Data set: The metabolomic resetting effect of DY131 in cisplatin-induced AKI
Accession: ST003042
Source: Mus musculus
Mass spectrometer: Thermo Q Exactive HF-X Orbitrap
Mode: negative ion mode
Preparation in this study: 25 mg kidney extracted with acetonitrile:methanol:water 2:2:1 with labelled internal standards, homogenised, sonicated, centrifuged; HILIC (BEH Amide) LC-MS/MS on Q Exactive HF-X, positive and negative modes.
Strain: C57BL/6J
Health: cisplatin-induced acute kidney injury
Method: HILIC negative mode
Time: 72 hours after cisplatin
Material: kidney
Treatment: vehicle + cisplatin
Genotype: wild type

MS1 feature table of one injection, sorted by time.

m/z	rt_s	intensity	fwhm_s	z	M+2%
243.017	164	1.7e5	11	-	-
187.087	164	1.5e5	16	-	-
75.007	165	8.2e4	21	-	-
220.064	166	1.5e5	12	-	-
166.050	166	8.7e4	11	-	-
822.565	166	8.1e4	6	-	-
214.108	166	4.5e4	7	-	-
726.542	167	2.0e5	7	-	-
154.036	167	8.5e4	13	-	-
838.559	168	2.2e5	5	1	-
245.093	168	1.3e5	8	-	-
302.918	168	7.2e4	5	-	-
226.012	168	5.2e4	8	-	-
240.019	169	2.8e5	18	-	-
700.527	169	2.7e5	6	1	-
752.522	169	1.8e5	4	-	-
300.920	169	8.4e4	5	-	-
479.277	169	7.5e4	13	-	-
206.154	169	5.8e4	7	-	-
251.070	170	2.5e5	13	-	-
698.511	170	2.1e5	5	1	-
136.942	170	1.1e5	13	-	-
149.985	170	1.1e5	9	-	-
194.045	170	7.5e4	4	-	-
162.022	170	4.1e4	7	-	-
802.594	171	2.9e5	4	1	-
144.029	171	7.4e4	16	-	-
189.003	171	5.0e4	7	-	-
92.024	173	5.5e4	7	-	-
982.578	174	2.5e5	4	1	-
1010.607	174	1.1e5	6	-	-
242.021	175	2.2e5	5	-	-
333.093	175	1.8e5	4	-	-
442.182	175	1.4e5	5	-	-
222.113	175	8.9e4	13	-	-
143.107	175	7.8e4	7	-	-
73.028	175	6.9e4	13	-	-
131.993	175	6.8e4	14	-	-
237.061	175	5.1e4	13	-	-
437.074	175	5.0e4	12	-	-
